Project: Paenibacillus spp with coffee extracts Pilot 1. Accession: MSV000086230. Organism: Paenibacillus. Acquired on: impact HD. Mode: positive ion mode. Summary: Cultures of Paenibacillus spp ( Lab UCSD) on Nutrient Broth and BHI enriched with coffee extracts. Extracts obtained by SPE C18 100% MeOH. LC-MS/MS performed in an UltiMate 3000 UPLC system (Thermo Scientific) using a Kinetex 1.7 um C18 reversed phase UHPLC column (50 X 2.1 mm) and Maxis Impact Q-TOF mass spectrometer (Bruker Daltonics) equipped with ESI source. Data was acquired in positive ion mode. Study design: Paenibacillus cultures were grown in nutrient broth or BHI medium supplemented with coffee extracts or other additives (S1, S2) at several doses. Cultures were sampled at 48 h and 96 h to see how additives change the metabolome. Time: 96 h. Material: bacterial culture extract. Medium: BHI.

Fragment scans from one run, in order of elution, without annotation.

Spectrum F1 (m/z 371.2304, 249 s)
329.1807 | 16.9
330.1842 | 2.7
371.2301 | 100.0

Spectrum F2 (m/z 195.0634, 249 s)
83.0188 | 7.6
98.0228 | 2.2
109.0023 | 4.5
110.0352 | 30.4
123.0087 | 13.1
138.0347 | 100.0
139.0374 | 4.8
150.9399 | 2.1
154.0431 | 5.2
195.0630 | 29.0

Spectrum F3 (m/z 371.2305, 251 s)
329.1808 | 15.8
330.1833 | 2.3
371.2303 | 100.0

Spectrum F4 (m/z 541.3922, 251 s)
59.0043 | 7.7
86.0557 | 2.3
99.0414 | 7.6
101.0597 | 2.5
110.0340 | 7.4
115.0408 | 11.0
116.0408 | 3.1
117.0564 | 100.0
118.0608 | 7.9
120.0439 | 4.9
135.0694 | 3.1
157.0925 | 2.3
175.1062 | 32.7
176.1114 | 4.2
183.1209 | 3.1
195.0631 | 4.5
233.1544 | 8.5
251.1686 | 2.6
253.0844 | 2.9
298.9360 | 2.3
316.9501 | 5.0
329.0985 | 2.2
371.1159 | 2.3
392.9418 | 2.4
503.3157 | 3.3
538.2855 | 7.4
538.7820 | 2.2
539.2910 | 63.4

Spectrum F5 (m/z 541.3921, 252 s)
59.0037 | 6.1
99.0430 | 2.3
115.0400 | 5.3
117.0562 | 46.4
118.0609 | 4.2
120.0456 | 4.0
157.0930 | 3.2
175.1065 | 22.0
176.1106 | 2.5
195.0640 | 3.5
233.1534 | 4.1
316.9430 | 2.1
329.1001 | 2.1
503.3101 | 6.6
538.2784 | 3.1
538.7780 | 2.0
539.2919 | 100.0

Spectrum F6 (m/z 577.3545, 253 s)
447.2848 | 1.6
505.3311 | 49.9
506.3353 | 14.6
507.3370 | 2.2
575.3411 | 1.8
577.3535 | 100.0

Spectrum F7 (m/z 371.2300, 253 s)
98.9399 | 3.7
109.0654 | 2.0
130.9697 | 1.6
147.0843 | 1.5
159.0867 | 2.0
161.1031 | 2.9
165.0746 | 2.0
211.0944 | 2.6
234.9406 | 1.6
247.9132 | 1.8
269.9184 | 3.0
270.9597 | 1.8
273.1246 | 1.8
327.1612 | 2.4
329.1797 | 15.3
330.1837 | 1.7
331.9453 | 2.2
355.9399 | 1.8
369.2132 | 17.8
371.2299 | 100.0

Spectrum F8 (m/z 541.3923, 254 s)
59.0027 | 2.0
99.0405 | 5.5
104.9528 | 2.2
110.0360 | 2.7
115.0405 | 5.2
117.0560 | 32.6
120.0464 | 2.1
157.0930 | 3.3
175.1071 | 12.7
195.0638 | 3.9
300.9129 | 2.4
316.9492 | 2.9
357.2643 | 2.6
449.2569 | 2.1
503.3159 | 7.8
539.2922 | 100.0

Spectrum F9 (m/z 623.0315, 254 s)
125.9570 | 3.3
269.9188 | 4.5
287.9331 | 3.6
289.9284 | 7.1
290.9121 | 4.3
291.9219 | 3.1
331.9411 | 10.6
333.9371 | 4.7
351.9486 | 8.0
352.9327 | 3.7
353.9444 | 3.2
373.9552 | 3.2
393.9612 | 20.3
395.9586 | 4.7
411.9716 | 3.1
413.9696 | 10.4
415.9661 | 10.9
455.9830 | 16.9
457.9769 | 5.9
475.9888 | 19.6
477.9844 | 32.0
478.9815 | 3.1
540.0032 | 85.5
541.0071 | 8.1
558.0148 | 29.0
563.3755 | 6.7
621.3820 | 100.0
623.0311 | 74.0

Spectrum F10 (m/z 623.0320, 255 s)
125.9573 | 4.2
269.9215 | 4.7
287.9316 | 4.7
289.9279 | 7.4
290.9134 | 4.3
291.9241 | 3.8
311.9345 | 4.6
329.9448 | 4.5
331.9399 | 12.6
333.9371 | 4.6
351.9490 | 8.2
373.9566 | 5.2
393.9620 | 23.5
395.9588 | 4.9
413.9695 | 13.5
415.9638 | 14.6
455.9814 | 19.5
457.9770 | 7.2
475.9888 | 23.9
477.9839 | 41.0
478.9845 | 4.3
540.0035 | 100.0
541.0046 | 9.8
558.0143 | 31.2
559.0182 | 4.1
563.3763 | 6.1
621.3824 | 73.3
623.0314 | 93.6

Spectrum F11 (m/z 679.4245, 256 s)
70.0216 | 1.8
89.0184 | 1.2
110.0354 | 1.3
133.0565 | 1.5
136.0437 | 1.3
139.0791 | 1.3
190.1078 | 1.2
211.1214 | 1.7
229.1333 | 1.3
257.1323 | 1.3
295.0919 | 1.4
296.1448 | 1.8
342.1634 | 1.1
357.2629 | 2.4
449.2519 | 4.9
450.2526 | 1.4
496.7863 | 1.2
603.3152 | 1.2
607.3613 | 1.2
621.3809 | 1.4
663.4175 | 1.3
664.4335 | 1.5
676.4045 | 1.2
676.8490 | 2.1
677.3480 | 7.3
677.4076 | 1.6
677.8517 | 4.8
679.4246 | 100.0

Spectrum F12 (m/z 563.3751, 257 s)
169.0704 | 2.1
561.3593 | 100.0
563.3735 | 89.7

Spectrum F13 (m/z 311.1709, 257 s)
70.0195 | 2.9
83.0093 | 2.4
98.9371 | 7.1
107.0123 | 2.3
108.9924 | 2.7
111.0080 | 9.2
112.0134 | 3.7
120.0471 | 2.9
125.0247 | 6.1
135.0117 | 5.1
152.9759 | 2.5
153.0254 | 26.1
163.0844 | 7.4
181.0942 | 12.8
191.0825 | 21.2
192.0841 | 2.8
209.0944 | 100.0
210.0982 | 11.0
237.0913 | 13.4

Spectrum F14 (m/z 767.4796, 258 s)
129.0687 | 2.7
131.0341 | 2.3
212.1151 | 1.9
229.1374 | 3.2
295.0933 | 2.0
341.1801 | 1.8
371.1198 | 3.1
437.2479 | 1.9
764.4371 | 3.1
765.4067 | 5.5
765.4860 | 2.8
765.9011 | 9.4
767.4785 | 100.0

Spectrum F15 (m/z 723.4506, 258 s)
70.0217 | 2.3
89.0209 | 1.9
120.0479 | 2.5
133.0533 | 2.4
143.0767 | 1.6
160.9756 | 2.0
183.1241 | 13.1
211.1212 | 13.8
212.1264 | 2.8
229.1337 | 5.6
230.0980 | 1.8
249.0441 | 1.6
287.1455 | 1.6
289.0583 | 1.9
307.0730 | 3.7
326.1934 | 5.2
348.1903 | 1.8
374.1508 | 28.6
375.1546 | 5.7
402.1494 | 14.5
403.1579 | 2.6
563.3282 | 1.9
670.3578 | 1.8
685.8562 | 1.9
686.3584 | 1.7
721.3721 | 18.8
721.8774 | 11.7
723.4538 | 100.0

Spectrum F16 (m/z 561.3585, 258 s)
70.0207 | 0.6
116.0384 | 0.6
120.0449 | 0.6
129.0666 | 0.5
133.0513 | 0.5
177.0835 | 0.5
244.1229 | 0.5
245.1061 | 0.7
251.0582 | 0.7
258.1260 | 0.5
269.1031 | 0.7
338.1318 | 0.5
371.1156 | 0.5
462.2484 | 0.6
557.8467 | 1.3
558.3384 | 1.2
558.8404 | 0.8
559.3383 | 1.7
561.3577 | 100.0

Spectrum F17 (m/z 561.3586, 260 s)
70.0216 | 1.2
86.0559 | 2.1
87.0045 | 1.0
89.0174 | 2.0
110.0361 | 2.6
120.0423 | 1.5
129.0753 | 1.0
133.0531 | 1.1
157.0816 | 1.0
170.0433 | 1.6
183.1248 | 1.2
195.0658 | 1.0
263.1255 | 1.0
318.1646 | 1.5
393.2046 | 1.3
519.3098 | 1.0
524.8030 | 1.0
527.3060 | 1.4
558.3376 | 1.4
558.8409 | 1.7
559.3381 | 3.8
561.3579 | 100.0

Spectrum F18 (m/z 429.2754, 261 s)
387.2250 | 10.3
388.2283 | 2.2
429.2748 | 100.0

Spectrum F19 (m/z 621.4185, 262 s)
125.9576 | 0.7
269.9206 | 0.9
287.9319 | 0.6
289.9290 | 1.3
290.9117 | 1.0
291.9227 | 0.6
309.9370 | 0.7
311.9337 | 0.7
329.9429 | 0.6
331.9414 | 2.3
351.9484 | 1.7
352.9346 | 0.6
353.9455 | 0.9
373.9545 | 0.7
391.9656 | 0.7
393.9624 | 4.1
395.9601 | 0.8
413.9692 | 2.4
415.9651 | 2.5
455.9807 | 3.3
457.9762 | 1.1
475.9884 | 3.7
477.9840 | 5.9
478.9777 | 0.7
540.0029 | 15.6
541.0049 | 1.9
558.0142 | 5.1
621.4181 | 100.0

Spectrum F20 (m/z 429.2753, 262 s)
387.2258 | 10.6
388.2297 | 2.4
429.2747 | 100.0

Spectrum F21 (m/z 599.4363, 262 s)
70.0218 | 3.8
87.0017 | 4.5
89.0180 | 5.6
99.0424 | 6.7
101.0582 | 3.2
104.9551 | 3.1
115.0416 | 4.7
117.0564 | 100.0
118.0590 | 5.2
133.0529 | 3.3
157.0930 | 9.5
171.0532 | 3.1
175.1060 | 46.3
176.1080 | 5.9
199.0702 | 4.1
211.1210 | 14.2
233.1544 | 19.2
291.2147 | 4.0
371.1115 | 3.6
398.2338 | 30.0
468.1873 | 3.1
571.3375 | 3.1
596.2961 | 6.5
596.7949 | 4.3
597.2780 | 4.9
597.3273 | 5.6
597.8401 | 3.2

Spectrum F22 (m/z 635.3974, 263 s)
398.2371 | 1.4
505.3309 | 0.6
563.3740 | 31.0
564.3798 | 9.9
565.3813 | 1.4
633.3297 | 0.8
635.3978 | 100.0

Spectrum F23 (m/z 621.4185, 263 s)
393.9619 | 1.1
413.9687 | 0.6
415.9642 | 0.6
455.9807 | 0.8
475.9886 | 0.9
477.9843 | 1.5
540.0033 | 4.1
558.0145 | 1.3
621.4180 | 100.0

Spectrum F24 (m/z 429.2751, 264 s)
387.2258 | 10.7
388.2288 | 2.6
429.2747 | 100.0

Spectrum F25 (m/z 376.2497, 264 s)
125.0374 | 4.4
126.0213 | 3.5
191.0933 | 1.6
208.1223 | 5.4
209.1059 | 24.6
210.0903 | 1.8
210.1083 | 2.9
218.1066 | 9.5
219.0930 | 3.2
274.1752 | 1.3
275.1593 | 15.1
276.1606 | 2.4
292.1870 | 32.4
293.1716 | 18.4
294.1752 | 3.0
302.1715 | 38.0
303.1756 | 6.2
304.1773 | 0.9
343.2116 | 1.3
358.2383 | 4.1
359.2403 | 0.8
376.2492 | 100.0

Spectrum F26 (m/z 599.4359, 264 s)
59.0038 | 7.8
87.0036 | 3.1
99.0424 | 11.6
101.0584 | 2.2
115.0404 | 14.1
117.0555 | 100.0
118.0600 | 9.2
133.0528 | 2.0
157.0926 | 5.5
173.0917 | 2.4
175.1054 | 47.7
176.1088 | 5.4
211.1205 | 6.4
233.1547 | 18.9
234.1586 | 3.6
251.1659 | 3.9
291.2003 | 3.2
295.0899 | 3.6
313.1107 | 2.3
357.1358 | 2.7
376.2501 | 3.2
398.2318 | 3.4
552.2917 | 3.1
596.3017 | 13.1
596.8036 | 22.2
597.3235 | 27.3
597.8177 | 2.1

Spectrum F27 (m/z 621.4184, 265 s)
331.9415 | 0.6
393.9623 | 1.0
413.9673 | 0.7
415.9649 | 0.6
455.9818 | 0.7
475.9884 | 1.0
477.9843 | 1.6
540.0029 | 4.0
558.0139 | 1.3
621.4181 | 100.0

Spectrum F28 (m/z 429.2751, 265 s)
387.2260 | 11.1
388.2297 | 2.7
429.2746 | 100.0

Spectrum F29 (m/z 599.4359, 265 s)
59.0030 | 8.6
89.0180 | 4.3
99.0418 | 13.9
101.0595 | 6.6
102.0280 | 3.4
115.0401 | 9.7
117.0557 | 100.0
118.0603 | 7.9
133.0539 | 4.8
135.0706 | 3.2
157.0933 | 8.5
166.0599 | 4.0
175.1062 | 56.4
176.1096 | 7.2
183.1245 | 3.7
195.0649 | 5.2
211.1231 | 8.9
233.1521 | 16.9
291.2009 | 3.8
292.1995 | 3.2
295.0985 | 3.9
339.1230 | 3.1
357.1313 | 5.4
376.2462 | 3.2
398.2336 | 10.1
596.3021 | 21.5
596.8062 | 15.8
597.3312 | 50.8

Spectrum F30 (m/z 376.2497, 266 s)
125.0379 | 4.2
126.0216 | 3.5
191.0930 | 1.9
208.1219 | 7.8
209.1054 | 27.9
210.1064 | 3.1
218.1071 | 10.1
219.0927 | 3.0
274.1753 | 1.6
275.1583 | 13.5
276.1625 | 2.4
292.1867 | 36.4
293.1716 | 17.8
294.1760 | 2.1
302.1718 | 38.5
303.1756 | 6.6
304.1752 | 1.3
343.2130 | 1.4
358.2385 | 2.4
376.2494 | 100.0
